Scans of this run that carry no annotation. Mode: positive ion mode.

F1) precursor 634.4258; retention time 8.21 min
[177.113,0.069]
[243.150,0.064]
[537.438,0.240]
[538.437,0.070]
[554.464,1.000]
[555.468,0.160]
[556.468,0.078]
[559.416,0.186]
[628.953,0.072]
[632.442,0.064]

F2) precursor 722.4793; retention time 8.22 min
[133.088,0.028]
[227.201,0.045]
[625.485,0.107]
[626.512,0.122]
[627.519,0.028]
[642.515,1.000]
[643.517,0.417]
[644.518,0.073]
[647.469,0.154]
[720.563,0.040]

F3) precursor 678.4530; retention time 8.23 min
[365.138,0.056]
[371.233,0.058]
[581.461,0.173]
[582.473,0.061]
[598.487,1.000]
[599.494,0.436]
[600.495,0.106]
[603.445,0.320]
[675.387,0.057]
[675.481,0.033]

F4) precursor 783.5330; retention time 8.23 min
[133.086,0.063]
[227.199,0.220]
[686.539,1.000]
[687.544,0.647]
[688.550,0.142]
[691.497,0.886]
[692.492,0.059]
[707.480,0.107]
[780.023,0.063]
[780.534,0.081]

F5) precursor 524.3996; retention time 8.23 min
[173.155,0.150]
[185.135,0.130]
[214.160,0.196]
[259.154,0.126]
[311.294,1.000]
[312.298,0.342]
[362.230,0.133]
[505.411,0.196]
[507.421,0.140]
[522.439,0.133]

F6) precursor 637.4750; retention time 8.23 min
[133.088,0.171]
[169.014,0.068]
[199.169,0.068]
[554.464,0.228]
[555.469,0.119]
[559.418,0.802]
[560.420,0.187]
[597.350,0.068]
[635.423,0.114]
[637.468,1.000]

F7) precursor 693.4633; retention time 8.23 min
[97.101,0.061]
[175.135,0.098]
[233.179,0.058]
[365.138,0.053]
[485.371,0.061]
[586.414,0.049]
[667.870,0.047]
[691.462,0.066]
[691.503,0.139]
[693.454,1.000]

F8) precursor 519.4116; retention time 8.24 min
[115.111,0.170]
[173.153,0.399]
[231.197,0.144]
[298.737,0.121]
[311.294,0.463]
[510.891,1.000]
[511.394,0.698]
[511.899,0.144]
[513.369,0.316]
[513.872,0.271]

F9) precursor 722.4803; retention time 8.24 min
[133.085,0.064]
[184.117,0.039]
[227.202,0.118]
[625.485,0.056]
[626.484,0.060]
[627.502,0.056]
[642.515,1.000]
[643.517,0.307]
[644.522,0.117]
[647.464,0.201]

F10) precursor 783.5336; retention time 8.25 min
[227.201,0.109]
[255.227,0.040]
[669.497,0.047]
[686.539,1.000]
[687.540,0.397]
[688.539,0.053]
[689.545,0.032]
[691.493,0.804]
[692.510,0.074]
[780.018,0.039]

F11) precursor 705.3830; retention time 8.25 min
[227.202,0.037]
[239.086,0.040]
[265.104,0.039]
[365.137,0.112]
[415.251,0.037]
[435.306,0.031]
[585.435,0.273]
[586.438,0.127]
[625.481,0.080]
[705.383,1.000]

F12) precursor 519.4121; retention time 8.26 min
[115.112,0.180]
[117.092,0.134]
[173.154,0.487]
[231.196,0.188]
[269.720,0.131]
[510.893,1.000]
[511.394,0.561]
[511.894,0.256]
[513.370,0.332]
[513.872,0.172]

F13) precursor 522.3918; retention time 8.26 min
[115.111,0.224]
[173.154,0.444]
[510.893,0.634]
[511.394,0.639]
[511.894,0.287]
[513.370,0.717]
[513.872,0.435]
[519.406,0.594]
[519.907,0.498]
[522.385,1.000]

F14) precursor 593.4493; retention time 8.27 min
[133.085,0.136]
[259.205,0.048]
[295.231,0.049]
[327.757,0.051]
[584.933,0.133]
[585.435,0.189]
[585.930,0.056]
[591.419,0.073]
[591.893,0.116]
[593.442,1.000]

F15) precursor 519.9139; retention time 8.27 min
[115.112,0.156]
[173.154,0.421]
[231.196,0.150]
[269.719,0.193]
[510.892,1.000]
[511.393,0.620]
[511.894,0.196]
[513.369,0.353]
[513.872,0.226]
[519.907,0.335]

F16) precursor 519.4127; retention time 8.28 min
[115.112,0.150]
[173.154,0.296]
[231.196,0.140]
[269.720,0.189]
[510.892,1.000]
[511.394,0.584]
[511.895,0.225]
[513.371,0.289]
[513.872,0.189]
[519.406,0.684]

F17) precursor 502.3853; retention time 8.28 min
[115.113,0.528]
[117.091,0.599]
[173.154,0.904]
[175.133,1.000]
[229.143,0.194]
[233.175,0.650]
[291.213,0.231]
[350.262,0.205]
[499.398,0.272]
[500.402,0.285]

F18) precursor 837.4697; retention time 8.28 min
[365.134,0.035]
[493.348,0.043]
[539.367,0.045]
[717.511,0.372]
[718.509,0.116]
[719.511,0.047]
[736.522,0.092]
[737.523,0.088]
[738.532,0.036]
[837.462,1.000]

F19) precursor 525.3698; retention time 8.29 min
[115.112,0.177]
[272.198,0.165]
[513.370,0.210]
[513.870,0.384]
[514.372,0.290]
[521.883,0.586]
[522.386,1.000]
[522.886,0.466]
[523.386,0.193]
[525.366,0.608]

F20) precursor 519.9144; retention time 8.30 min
[115.113,0.206]
[173.154,0.454]
[231.195,0.177]
[269.720,0.217]
[510.893,1.000]
[511.394,0.635]
[511.895,0.236]
[513.370,0.519]
[513.873,0.204]
[519.908,0.421]

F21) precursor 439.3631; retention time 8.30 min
[107.086,0.065]
[123.117,0.059]
[135.079,0.043]
[149.062,0.057]
[149.095,0.098]
[163.145,0.043]
[179.176,0.063]
[419.369,0.059]
[424.356,0.044]
[439.358,1.000]

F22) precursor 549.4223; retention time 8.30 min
[133.085,0.188]
[245.132,0.115]
[341.307,0.135]
[540.901,0.757]
[541.401,0.598]
[541.902,0.167]
[543.885,0.170]
[544.381,0.130]
[546.442,0.112]
[549.417,1.000]

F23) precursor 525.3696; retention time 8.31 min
[173.154,0.292]
[243.175,0.226]
[513.372,0.245]
[513.873,0.509]
[514.371,0.404]
[521.884,0.815]
[522.387,1.000]
[522.887,0.964]
[523.386,0.225]
[525.365,0.698]

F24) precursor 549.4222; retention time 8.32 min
[133.086,0.192]
[177.111,0.236]
[227.129,0.168]
[511.392,0.202]
[540.904,1.000]
[541.406,0.481]
[541.904,0.298]
[542.403,0.168]
[543.376,0.361]
[543.884,0.231]

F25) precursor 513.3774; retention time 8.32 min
[115.112,0.242]
[117.092,0.301]
[173.154,1.000]
[174.155,0.149]
[175.132,0.343]
[185.135,0.122]
[231.195,0.397]
[233.175,0.310]
[289.239,0.162]
[511.398,0.124]

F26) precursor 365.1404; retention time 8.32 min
[105.040,0.029]
[109.042,0.022]
[146.986,0.026]
[149.025,0.021]
[159.114,0.022]
[179.184,0.023]
[243.096,0.025]
[349.352,0.021]
[363.218,0.018]
[365.136,1.000]

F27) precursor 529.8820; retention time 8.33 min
[177.113,0.188]
[339.292,0.178]
[493.384,0.207]
[518.889,0.506]
[519.393,0.724]
[521.366,0.368]
[521.863,0.362]
[527.408,0.901]
[527.902,0.642]
[529.880,1.000]

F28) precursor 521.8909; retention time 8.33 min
[115.112,0.310]
[173.154,0.661]
[214.155,0.188]
[272.197,0.210]
[510.893,1.000]
[511.393,0.637]
[513.369,0.469]
[513.871,0.227]
[519.406,0.573]
[519.906,0.548]

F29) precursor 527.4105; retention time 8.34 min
[493.388,0.150]
[518.887,0.659]
[519.393,0.305]
[519.892,0.219]
[521.366,0.176]
[524.359,0.824]
[524.863,1.000]
[525.362,0.511]
[525.857,0.168]
[527.404,0.926]

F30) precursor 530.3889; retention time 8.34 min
[339.291,0.395]
[493.389,0.369]
[518.888,0.917]
[519.388,0.618]
[519.891,0.401]
[521.358,0.669]
[527.406,0.815]
[527.901,1.000]
[528.401,0.446]
[530.384,0.974]

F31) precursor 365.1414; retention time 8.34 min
[243.095,0.025]
[365.137,1.000]

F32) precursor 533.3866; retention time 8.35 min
[173.112,0.048]
[194.979,0.053]
[210.117,0.050]
[276.153,0.044]
[283.238,0.053]
[302.175,0.044]
[383.196,0.046]
[466.341,0.055]
[531.360,0.079]
[533.381,1.000]

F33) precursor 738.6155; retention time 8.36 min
[145.122,1.000]
[146.124,0.187]
[173.157,0.137]
[217.181,0.268]
[289.237,0.512]
[361.296,0.217]
[365.130,0.177]
[505.409,0.154]
[721.577,0.264]
[738.605,0.241]

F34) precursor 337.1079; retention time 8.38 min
[106.065,0.089]
[180.151,0.057]
[259.243,0.057]
[303.304,0.046]
[319.297,0.066]
[322.324,0.057]
[337.105,1.000]

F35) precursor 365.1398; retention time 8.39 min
[105.034,0.021]
[111.044,0.018]
[151.103,0.020]
[157.102,0.019]
[243.100,0.024]
[315.203,0.018]
[328.279,0.018]
[363.287,0.028]
[365.136,1.000]

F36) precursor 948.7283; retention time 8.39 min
[93.072,0.857]
[137.132,1.000]
[279.144,0.750]
[309.188,0.750]
[409.300,0.857]
[679.393,0.821]
[712.962,0.893]
[773.558,0.893]
[932.709,1.000]
[945.476,0.786]

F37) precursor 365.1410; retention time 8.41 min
[107.038,0.014]
[205.161,0.019]
[209.184,0.019]
[212.241,0.015]
[243.105,0.026]
[319.282,0.023]
[350.360,0.020]
[363.062,0.017]
[363.269,0.013]
[365.136,1.000]

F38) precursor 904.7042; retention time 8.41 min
[105.060,0.054]
[141.114,0.050]
[155.083,0.050]
[177.111,0.056]
[184.981,0.050]
[221.145,0.050]
[513.357,0.052]
[887.663,0.140]
[888.669,0.072]
[904.692,1.000]

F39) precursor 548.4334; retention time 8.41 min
[115.113,0.179]
[117.093,0.130]
[214.154,0.142]
[337.109,0.153]
[539.913,0.685]
[540.415,0.263]
[540.911,0.188]
[542.385,0.147]
[542.892,0.231]
[548.427,1.000]

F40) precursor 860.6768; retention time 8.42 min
[125.135,0.049]
[177.114,0.045]
[180.135,0.045]
[214.160,0.047]
[227.204,0.062]
[843.631,0.140]
[844.643,0.052]
[845.642,0.087]
[858.647,0.068]
[860.667,1.000]

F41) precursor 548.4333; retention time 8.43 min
[115.111,0.141]
[173.154,0.293]
[231.196,0.144]
[269.719,0.160]
[539.913,0.759]
[540.413,0.559]
[540.917,0.201]
[542.390,0.282]
[542.887,0.149]
[548.426,1.000]

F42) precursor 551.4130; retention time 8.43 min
[173.153,0.355]
[231.195,0.377]
[539.911,0.424]
[540.415,0.532]
[540.915,0.490]
[542.391,0.393]
[548.428,0.612]
[548.926,0.607]
[549.433,0.443]
[551.405,1.000]

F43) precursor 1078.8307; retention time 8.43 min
[115.114,0.044]
[173.154,0.104]
[231.199,0.066]
[255.224,0.042]
[309.245,0.046]
[463.366,0.044]
[539.050,0.038]
[697.487,0.040]
[1062.785,0.042]
[1078.818,1.000]

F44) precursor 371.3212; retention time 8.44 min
[101.061,0.075]
[111.045,0.076]
[129.054,0.199]
[130.060,0.051]
[134.106,0.028]
[147.065,0.148]
[253.197,0.030]
[368.424,0.930]
[369.245,0.035]
[369.428,1.000]

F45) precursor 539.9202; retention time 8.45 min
[115.112,0.303]
[117.092,0.366]
[173.155,0.786]
[175.135,0.198]
[214.156,0.280]
[231.196,0.354]
[233.174,0.226]
[243.177,0.329]
[269.723,0.378]
[539.914,1.000]

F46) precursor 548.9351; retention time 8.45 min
[115.112,0.220]
[173.154,0.344]
[231.195,0.180]
[298.741,0.167]
[539.913,1.000]
[540.416,0.627]
[540.915,0.268]
[542.392,0.403]
[542.892,0.185]
[548.929,0.811]

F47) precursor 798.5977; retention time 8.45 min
[149.024,0.339]
[189.018,0.050]
[279.159,0.041]
[301.141,0.069]
[391.286,0.278]
[392.287,0.055]
[409.271,0.041]
[413.266,1.000]
[414.263,0.052]
[431.277,0.056]

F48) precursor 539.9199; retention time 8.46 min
[115.113,0.359]
[117.092,0.187]
[173.155,1.000]
[214.156,0.187]
[231.196,0.325]
[233.175,0.210]
[243.176,0.247]
[269.720,0.497]
[298.740,0.275]
[539.914,0.917]

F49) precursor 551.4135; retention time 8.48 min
[173.155,0.337]
[539.913,0.358]
[540.416,0.482]
[540.917,0.204]
[542.391,0.335]
[542.893,0.156]
[548.427,0.460]
[548.929,0.526]
[549.431,0.244]
[551.406,1.000]

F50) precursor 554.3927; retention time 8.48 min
[115.113,0.137]
[214.157,0.153]
[542.390,0.199]
[542.891,0.321]
[543.393,0.184]
[550.904,0.520]
[551.406,1.000]
[551.908,0.733]
[552.408,0.244]
[554.385,0.406]

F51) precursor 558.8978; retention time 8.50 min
[115.113,0.540]
[117.092,0.514]
[173.157,0.514]
[231.196,0.737]
[550.373,1.000]
[550.875,0.566]
[551.380,0.500]
[552.444,0.342]
[553.926,0.685]
[555.390,0.382]

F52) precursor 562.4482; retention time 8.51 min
[173.156,0.202]
[199.132,0.121]
[277.218,0.135]
[280.180,0.104]
[309.700,0.101]
[550.379,0.148]
[558.890,0.172]
[559.394,0.266]
[559.878,0.242]
[562.443,1.000]

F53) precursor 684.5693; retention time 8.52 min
[133.083,0.054]
[177.114,0.075]
[221.138,0.054]
[265.166,0.043]
[341.335,0.035]
[415.253,0.044]
[667.534,0.226]
[668.530,0.169]
[669.540,0.047]
[684.561,1.000]

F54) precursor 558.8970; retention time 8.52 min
[173.155,0.210]
[231.195,0.123]
[233.174,0.116]
[309.207,0.091]
[423.204,0.091]
[550.379,0.221]
[550.882,0.261]
[551.876,0.177]
[555.392,0.109]
[558.892,1.000]

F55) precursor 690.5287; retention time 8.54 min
[116.080,0.171]
[175.134,0.171]
[227.201,0.165]
[233.106,0.165]
[270.715,0.165]
[296.185,0.191]
[523.342,0.165]
[687.564,0.178]
[688.461,0.165]
[690.519,1.000]

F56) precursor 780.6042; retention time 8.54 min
[115.109,0.111]
[173.155,0.200]
[231.196,0.111]
[693.989,0.128]
[772.066,0.251]
[772.579,0.217]
[777.574,0.153]
[778.067,0.217]
[778.593,0.170]
[780.596,1.000]

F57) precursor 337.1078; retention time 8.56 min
[113.058,0.071]
[232.736,0.054]
[291.207,0.056]
[304.120,0.054]
[335.149,0.068]
[335.227,0.042]
[337.105,1.000]

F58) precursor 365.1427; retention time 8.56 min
[109.098,0.740]
[121.101,0.777]
[191.071,0.815]
[199.972,0.740]
[243.100,1.000]
[253.156,0.777]
[277.917,0.852]
[288.279,0.740]
[359.416,0.815]

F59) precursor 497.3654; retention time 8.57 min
[171.065,0.113]
[208.983,0.118]
[355.262,0.269]
[399.289,0.223]
[400.298,0.139]
[413.308,0.210]
[453.349,0.105]
[495.338,0.156]
[495.767,0.105]
[497.362,1.000]

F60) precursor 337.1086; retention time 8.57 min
[88.032,0.066]
[110.975,0.057]
[208.122,0.089]
[256.259,0.054]
[337.104,1.000]

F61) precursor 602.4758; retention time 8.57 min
[105.070,0.060]
[127.149,0.060]
[170.208,0.057]
[283.228,0.057]
[313.268,0.060]
[365.140,0.065]
[463.127,0.079]
[571.413,0.100]
[599.501,0.068]
[602.467,1.000]

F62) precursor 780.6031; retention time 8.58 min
[117.092,0.134]
[173.154,0.107]
[176.139,0.084]
[184.073,0.114]
[203.174,0.087]
[231.200,0.099]
[337.112,0.067]
[763.511,0.087]
[772.608,0.069]
[780.595,1.000]

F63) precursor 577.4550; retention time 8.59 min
[141.114,0.094]
[173.152,0.124]
[175.130,0.122]
[301.219,0.105]
[568.929,0.466]
[569.431,0.192]
[571.416,0.176]
[575.425,0.122]
[575.463,0.136]
[577.449,1.000]

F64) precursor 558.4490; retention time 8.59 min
[94.066,0.052]
[95.085,0.052]
[101.060,0.074]
[173.154,0.099]
[192.100,0.060]
[285.226,0.055]
[287.086,0.052]
[414.291,0.055]
[475.834,0.052]
[558.442,1.000]

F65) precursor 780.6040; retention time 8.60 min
[115.110,0.119]
[173.153,0.146]
[227.199,0.076]
[231.140,0.069]
[232.204,0.073]
[337.107,0.080]
[338.105,0.078]
[776.540,0.082]
[777.520,0.087]
[780.595,1.000]

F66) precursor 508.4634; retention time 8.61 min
[113.134,0.038]
[133.086,0.116]
[177.113,0.057]
[195.122,0.036]
[221.138,0.039]
[239.149,0.251]
[491.429,1.000]
[492.434,0.353]
[493.436,0.099]
[508.457,0.180]

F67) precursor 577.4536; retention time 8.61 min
[117.092,0.083]
[173.153,0.095]
[289.240,0.070]
[298.737,0.076]
[568.933,0.264]
[569.440,0.385]
[569.938,0.101]
[571.411,0.073]
[571.915,0.163]
[577.449,1.000]

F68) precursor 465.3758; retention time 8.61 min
[121.101,0.075]
[127.152,0.097]
[188.095,0.084]
[195.121,0.115]
[240.232,0.072]
[447.405,0.143]
[448.409,0.078]
[449.355,0.075]
[463.358,0.078]
[465.370,1.000]

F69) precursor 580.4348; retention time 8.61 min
[173.153,0.336]
[568.935,0.346]
[569.435,0.458]
[569.941,0.218]
[571.411,0.254]
[571.914,0.227]
[577.447,0.721]
[577.949,1.000]
[578.450,0.474]
[580.427,0.850]

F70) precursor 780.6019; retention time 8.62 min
[115.111,0.134]
[117.092,0.134]
[173.156,0.118]
[174.156,0.055]
[231.196,0.092]
[234.179,0.051]
[337.104,0.152]
[772.576,0.058]
[778.561,0.060]
[780.593,1.000]

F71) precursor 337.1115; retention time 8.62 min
[172.135,0.913]
[315.161,1.000]

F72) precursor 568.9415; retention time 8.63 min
[115.112,0.291]
[117.090,0.308]
[173.153,0.626]
[175.132,0.346]
[231.196,0.457]
[233.173,0.322]
[269.717,0.287]
[298.742,0.280]
[299.239,0.253]
[568.935,1.000]

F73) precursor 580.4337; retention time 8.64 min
[173.154,0.403]
[568.934,0.432]
[569.436,0.395]
[569.937,0.214]
[571.411,0.269]
[571.916,0.228]
[577.449,0.762]
[577.949,0.870]
[578.452,0.407]
[580.428,1.000]

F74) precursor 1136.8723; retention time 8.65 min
[115.113,0.031]
[117.089,0.046]
[145.083,0.024]
[173.155,0.055]
[231.196,0.024]
[289.235,0.022]
[349.261,0.024]
[411.181,0.024]
[1135.250,0.025]
[1136.860,1.000]

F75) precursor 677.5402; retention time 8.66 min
[107.967,0.090]
[282.269,0.090]
[300.229,0.087]
[337.104,0.110]
[365.137,0.480]
[387.215,0.097]
[675.373,0.127]
[675.478,0.173]
[675.961,0.087]
[677.533,1.000]

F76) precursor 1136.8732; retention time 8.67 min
[115.112,0.036]
[116.119,0.013]
[117.098,0.017]
[173.152,0.041]
[231.196,0.014]
[289.236,0.020]
[405.324,0.019]
[1119.831,0.017]
[1121.846,0.017]
[1136.860,1.000]

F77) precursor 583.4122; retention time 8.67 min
[173.154,0.111]
[243.177,0.095]
[571.413,0.120]
[571.914,0.159]
[572.418,0.075]
[579.926,0.638]
[580.428,1.000]
[580.929,0.650]
[581.431,0.239]
[583.407,0.429]

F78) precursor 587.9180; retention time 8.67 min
[115.112,0.210]
[173.152,0.165]
[314.244,0.110]
[579.402,0.303]
[579.907,0.123]
[582.951,0.219]
[583.455,0.113]
[584.399,0.181]
[585.398,0.116]
[587.911,1.000]

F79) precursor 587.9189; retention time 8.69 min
[173.154,0.166]
[313.243,0.203]
[571.419,0.118]
[579.402,0.249]
[579.893,0.173]
[580.426,0.203]
[582.941,0.101]
[585.434,0.136]
[586.104,0.133]
[587.911,1.000]

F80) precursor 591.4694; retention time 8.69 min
[173.157,0.135]
[174.158,0.138]
[579.901,0.131]
[582.954,0.152]
[587.914,0.294]
[588.415,0.287]
[588.752,0.119]
[588.904,0.371]
[589.408,0.202]
[591.462,1.000]

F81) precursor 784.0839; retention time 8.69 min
[115.111,0.084]
[173.154,0.261]
[227.202,0.146]
[255.231,0.098]
[780.593,0.602]
[781.096,1.000]
[781.534,0.080]
[781.596,0.609]
[782.096,0.295]
[784.073,0.734]

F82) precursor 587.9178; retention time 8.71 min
[115.111,0.236]
[173.118,0.090]
[173.153,0.108]
[313.236,0.231]
[579.400,0.118]
[579.899,0.329]
[580.401,0.136]
[582.950,0.095]
[584.466,0.103]
[587.911,1.000]

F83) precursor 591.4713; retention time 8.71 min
[115.111,0.090]
[129.053,0.093]
[227.201,0.143]
[313.240,0.121]
[579.896,0.178]
[587.915,0.239]
[588.414,0.329]
[588.906,0.254]
[589.414,0.116]
[591.465,1.000]

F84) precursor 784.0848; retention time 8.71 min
[115.113,0.101]
[173.153,0.247]
[174.156,0.070]
[255.233,0.100]
[365.137,0.084]
[780.594,0.613]
[781.095,1.000]
[781.599,0.692]
[782.100,0.218]
[784.077,0.361]

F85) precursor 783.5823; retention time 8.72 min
[115.112,0.107]
[117.092,0.087]
[173.155,0.138]
[231.197,0.083]
[255.231,0.101]
[365.135,0.078]
[780.593,0.826]
[781.094,1.000]
[781.597,0.497]
[783.573,0.785]

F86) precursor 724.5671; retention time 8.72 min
[133.100,0.160]
[177.151,0.102]
[199.170,0.818]
[200.168,0.142]
[227.200,1.000]
[228.201,0.195]
[466.392,0.107]
[582.906,0.129]
[685.430,0.111]
[722.526,0.111]

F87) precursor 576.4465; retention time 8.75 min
[115.112,0.146]
[173.154,0.462]
[233.175,0.131]
[269.722,0.217]
[298.741,0.106]
[568.934,1.000]
[569.436,0.711]
[569.937,0.237]
[571.411,0.283]
[576.441,0.108]

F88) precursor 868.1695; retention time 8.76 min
[115.112,0.121]
[130.124,0.065]
[173.152,0.301]
[175.132,0.072]
[233.170,0.112]
[291.219,0.072]
[429.287,0.065]
[785.529,0.076]
[830.656,0.074]
[868.161,1.000]

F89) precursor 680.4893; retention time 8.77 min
[199.169,0.681]
[227.201,0.435]
[327.082,0.492]
[365.139,0.362]
[383.137,0.696]
[384.143,0.215]
[439.202,0.477]
[495.265,0.227]
[663.455,1.000]
[664.458,0.592]

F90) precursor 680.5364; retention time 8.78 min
[199.169,0.572]
[227.202,0.421]
[327.079,0.370]
[365.136,0.263]
[383.141,0.663]
[439.204,0.549]
[495.268,0.283]
[663.452,1.000]
[664.457,0.417]
[680.531,0.377]

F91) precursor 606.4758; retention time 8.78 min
[117.089,0.170]
[173.156,0.084]
[227.199,0.114]
[367.242,0.084]
[542.305,0.094]
[597.955,0.170]
[598.952,0.117]
[603.421,0.091]
[604.434,0.099]
[606.468,1.000]

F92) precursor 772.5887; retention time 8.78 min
[115.113,0.219]
[117.092,0.210]
[173.153,0.471]
[231.196,0.261]
[232.193,0.182]
[270.220,0.146]
[289.235,0.252]
[291.213,0.164]
[327.768,0.158]
[772.581,1.000]

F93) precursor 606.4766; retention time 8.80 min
[115.112,0.066]
[117.091,0.078]
[173.151,0.072]
[227.199,0.056]
[231.198,0.049]
[233.180,0.073]
[243.176,0.047]
[597.955,0.167]
[598.459,0.159]
[606.470,1.000]

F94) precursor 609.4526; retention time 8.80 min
[115.113,0.221]
[173.155,0.182]
[175.133,0.138]
[597.953,0.293]
[598.456,0.390]
[600.433,0.222]
[606.470,0.788]
[606.969,0.917]
[607.472,0.596]
[609.446,1.000]

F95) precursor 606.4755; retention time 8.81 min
[115.112,0.058]
[173.154,0.112]
[231.196,0.048]
[233.172,0.041]
[269.721,0.036]
[597.957,0.224]
[598.456,0.153]
[598.960,0.072]
[600.933,0.033]
[606.469,1.000]

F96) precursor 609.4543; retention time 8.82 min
[117.091,0.105]
[173.154,0.205]
[597.955,0.414]
[598.457,0.305]
[598.957,0.142]
[600.434,0.166]
[606.468,0.975]
[606.970,0.894]
[607.472,0.647]
[609.448,1.000]

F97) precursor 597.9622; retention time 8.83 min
[115.112,0.383]
[117.092,0.243]
[141.115,0.306]
[173.153,0.615]
[175.135,0.178]
[231.196,0.211]
[269.719,0.247]
[289.236,0.169]
[298.743,0.280]
[597.957,1.000]

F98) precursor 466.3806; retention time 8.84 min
[147.112,0.426]
[161.082,0.389]
[193.119,1.000]
[195.124,0.389]
[205.107,0.389]
[226.949,0.389]
[250.068,0.407]
[354.836,0.463]
[380.124,0.389]
[424.347,0.481]

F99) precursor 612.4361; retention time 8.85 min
[173.154,0.077]
[214.156,0.045]
[243.176,0.095]
[600.433,0.074]
[600.934,0.119]
[601.432,0.059]
[608.946,0.860]
[609.448,1.000]
[609.950,0.534]
[610.451,0.196]

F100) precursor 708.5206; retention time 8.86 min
[327.074,0.310]
[365.137,0.208]
[383.140,0.354]
[384.141,0.211]
[439.205,0.534]
[440.206,0.211]
[495.266,0.231]
[663.453,1.000]
[664.456,0.428]
[708.514,0.405]

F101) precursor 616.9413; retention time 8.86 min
[115.114,0.581]
[173.154,0.594]
[233.170,0.608]
[309.210,0.540]
[338.231,0.716]
[608.424,1.000]
[608.918,0.648]
[611.982,0.892]
[612.465,0.635]
[614.486,0.729]

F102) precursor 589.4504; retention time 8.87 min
[115.077,0.158]
[115.112,0.237]
[117.091,0.317]
[173.154,1.000]
[175.134,0.295]
[231.196,0.229]
[233.175,0.372]
[291.217,0.221]
[349.259,0.180]
[407.299,0.155]

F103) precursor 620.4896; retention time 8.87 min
[117.091,0.076]
[173.153,0.140]
[231.197,0.089]
[608.919,0.078]
[612.473,0.159]
[616.929,0.223]
[617.433,0.325]
[617.934,0.290]
[618.418,0.210]
[620.483,1.000]

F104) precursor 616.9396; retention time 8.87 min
[173.154,0.616]
[231.200,0.344]
[307.108,0.296]
[608.419,1.000]
[608.921,0.544]
[609.430,0.320]
[611.975,0.432]
[613.439,0.784]
[613.933,0.304]
[614.456,0.336]

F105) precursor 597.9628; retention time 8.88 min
[115.112,0.318]
[117.091,0.193]
[173.154,0.822]
[231.196,0.311]
[233.175,0.194]
[269.718,0.324]
[270.220,0.118]
[298.741,0.255]
[327.762,0.123]
[597.955,1.000]

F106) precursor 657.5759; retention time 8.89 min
[339.290,1.000]
[340.294,0.259]
[357.299,0.112]
[603.533,0.428]
[604.536,0.150]
[605.538,0.050]
[621.543,0.109]
[622.545,0.052]
[639.551,0.056]
[655.475,0.057]

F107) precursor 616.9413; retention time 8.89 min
[115.113,0.119]
[117.092,0.078]
[608.413,0.143]
[608.923,0.148]
[609.910,0.074]
[611.976,0.202]
[612.926,0.110]
[613.430,0.123]
[613.926,0.078]
[616.933,1.000]

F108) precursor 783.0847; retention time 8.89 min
[115.112,0.112]
[117.091,0.044]
[173.153,0.119]
[227.203,0.037]
[231.195,0.059]
[233.174,0.034]
[365.135,0.092]
[780.595,1.000]
[780.676,0.033]
[781.096,0.759]

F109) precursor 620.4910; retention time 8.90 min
[173.153,0.110]
[608.918,0.079]
[611.969,0.079]
[616.925,0.107]
[617.438,0.238]
[617.930,0.317]
[618.430,0.124]
[618.908,0.065]
[618.943,0.063]
[620.484,1.000]

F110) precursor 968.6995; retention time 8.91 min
[199.171,0.072]
[227.200,1.000]
[228.204,0.326]
[233.185,0.063]
[242.180,0.063]
[255.226,0.099]
[443.386,0.069]
[779.158,0.066]
[965.682,0.078]
[968.686,0.545]

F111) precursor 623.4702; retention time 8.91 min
[173.155,0.252]
[611.967,0.178]
[612.978,0.172]
[619.917,0.220]
[620.399,0.233]
[620.485,1.000]
[620.909,0.166]
[620.986,0.793]
[621.489,0.401]
[623.467,0.736]

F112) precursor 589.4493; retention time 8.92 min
[115.112,0.418]
[117.091,0.376]
[173.154,1.000]
[174.154,0.206]
[175.133,0.660]
[231.196,0.271]
[233.175,0.372]
[291.217,0.235]
[349.259,0.163]
[407.300,0.214]

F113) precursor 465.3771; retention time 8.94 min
[96.057,0.274]
[123.942,0.534]
[171.138,0.603]
[183.069,0.329]
[227.202,1.000]
[228.205,0.658]
[239.150,0.507]
[257.253,0.315]
[314.692,0.329]
[463.355,0.384]

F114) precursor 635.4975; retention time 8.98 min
[115.074,0.429]
[115.112,0.546]
[173.154,1.000]
[199.133,0.897]
[298.740,0.390]
[414.817,0.403]
[626.979,0.714]
[627.480,0.805]
[627.979,0.480]
[630.452,0.572]

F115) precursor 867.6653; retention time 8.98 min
[115.110,0.107]
[117.091,0.146]
[173.153,0.494]
[174.157,0.084]
[203.164,0.088]
[233.176,0.150]
[283.266,0.150]
[407.298,0.086]
[429.284,0.081]
[867.656,1.000]

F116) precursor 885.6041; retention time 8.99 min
[227.204,0.187]
[283.259,0.099]
[317.714,0.099]
[788.607,0.155]
[789.629,0.088]
[881.627,0.187]
[881.673,0.204]
[882.618,0.109]
[884.082,0.095]
[885.593,1.000]

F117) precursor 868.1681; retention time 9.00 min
[115.113,0.206]
[173.154,0.367]
[214.152,0.172]
[231.196,0.249]
[243.177,0.142]
[269.718,0.196]
[328.263,0.174]
[559.942,0.134]
[859.137,0.137]
[868.159,1.000]

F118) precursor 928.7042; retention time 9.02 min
[227.201,0.696]
[228.205,0.159]
[255.229,0.098]
[256.235,0.079]
[924.007,0.100]
[925.686,0.100]
[926.202,0.145]
[926.708,0.089]
[927.129,0.133]
[928.692,1.000]

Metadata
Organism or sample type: Homo sapiens
MS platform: maXis
Material: skin swab
Project: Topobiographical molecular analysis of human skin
